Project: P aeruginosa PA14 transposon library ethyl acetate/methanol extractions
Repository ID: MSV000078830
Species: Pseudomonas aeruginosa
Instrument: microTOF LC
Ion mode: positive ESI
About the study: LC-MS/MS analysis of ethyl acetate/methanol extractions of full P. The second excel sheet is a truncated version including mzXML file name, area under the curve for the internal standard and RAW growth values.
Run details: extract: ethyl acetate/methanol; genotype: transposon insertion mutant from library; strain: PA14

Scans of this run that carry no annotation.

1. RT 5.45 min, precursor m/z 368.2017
(163.1553, 4); (210.9240, 4); (227.1565, 4); (268.2728, 4); (301.1154, 6); (323.7923, 4); (324.3230, 100); (325.3263, 22); (326.3206, 4); (329.2402, 4); (348.2196, 4); (352.2396, 5); (365.3145, 6); (366.3062, 6)

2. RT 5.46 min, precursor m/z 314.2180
(126.0145, 11); (146.0586, 14); (147.0695, 12); (151.1478, 10); (174.0573, 24); (175.0645, 100); (176.0613, 10); (186.0594, 29); (188.0763, 26); (200.0788, 11); (201.0808, 16); (271.1935, 10); (273.0757, 13); (312.1975, 25)

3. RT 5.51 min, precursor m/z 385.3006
(81.0707, 5); (85.1038, 3); (95.0761, 3); (99.0826, 4); (109.1008, 4); (115.0793, 3); (119.0862, 3); (135.1173, 4); (161.1345, 7); (256.1257, 3); (324.3266, 100); (325.3301, 12); (338.3002, 4); (385.2953, 26)

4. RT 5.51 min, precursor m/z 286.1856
(146.0590, 9); (147.0698, 10); (159.0724, 7); (174.0575, 6); (175.0641, 80); (176.0700, 6); (186.0551, 57); (187.0599, 15); (188.0731, 23); (189.0798, 5); (201.0810, 7); (202.0911, 16); (284.3320, 22); (286.1830, 100)

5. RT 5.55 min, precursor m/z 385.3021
(71.0869, 3); (91.0548, 3); (94.0718, 2); (95.0883, 2); (96.0917, 3); (97.0990, 2); (109.1006, 3); (179.1457, 2); (180.1527, 4); (324.3289, 100); (325.3322, 20); (326.3224, 3); (382.2578, 2); (382.3520, 3)

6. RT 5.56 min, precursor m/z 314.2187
(128.0258, 9); (132.0818, 9); (146.0593, 13); (147.0694, 13); (170.0908, 8); (174.0624, 8); (175.0623, 66); (176.0696, 9); (180.0928, 8); (186.0536, 19); (188.0702, 17); (200.0678, 8); (312.1935, 17); (314.2148, 100)

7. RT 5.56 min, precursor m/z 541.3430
(102.0933, 71); (147.1157, 31); (154.1085, 32); (211.1353, 51); (224.1688, 34); (239.0869, 50); (270.1865, 41); (283.2668, 67); (285.1722, 45); (340.3140, 87); (341.3284, 45); (371.2014, 68); (395.2826, 100); (396.2738, 92)

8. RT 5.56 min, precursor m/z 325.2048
(100.0491, 30); (159.0669, 69); (172.0753, 27); (184.0752, 100); (185.0856, 50); (186.0926, 54); (187.0271, 35); (190.0378, 27); (198.0910, 34); (199.1061, 31); (200.1240, 30); (212.1196, 29); (217.1529, 27); (235.0826, 28)

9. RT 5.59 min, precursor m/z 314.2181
(120.0479, 32); (132.0503, 38); (133.0579, 28); (146.0618, 53); (159.0213, 40); (161.0776, 37); (175.0629, 42); (186.0545, 100); (188.0720, 89); (202.0982, 33); (209.1963, 25); (227.0891, 29); (231.1122, 29); (312.1874, 25)

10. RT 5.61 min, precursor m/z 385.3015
(85.1037, 3); (95.0842, 8); (96.0917, 4); (109.0940, 3); (137.1371, 9); (140.1194, 3); (153.1293, 15); (155.1469, 4); (161.1337, 7); (171.1378, 10); (307.0843, 4); (324.3278, 100); (325.3296, 35); (382.3484, 5)

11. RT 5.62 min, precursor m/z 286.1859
(146.0630, 11); (147.0672, 11); (162.0499, 9); (172.0751, 6); (174.0572, 8); (175.0639, 76); (176.0712, 10); (186.0568, 57); (187.0621, 6); (188.0721, 14); (189.0699, 9); (202.0882, 14); (216.1023, 7); (286.1827, 100)

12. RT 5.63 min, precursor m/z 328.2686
(159.0693, 26); (161.0696, 6); (172.0770, 21); (175.0594, 6); (184.0773, 19); (185.0860, 10); (186.0870, 6); (213.0864, 5); (214.1277, 7); (228.1374, 5); (263.8540, 5); (326.2459, 87); (326.3777, 6); (328.2644, 100)
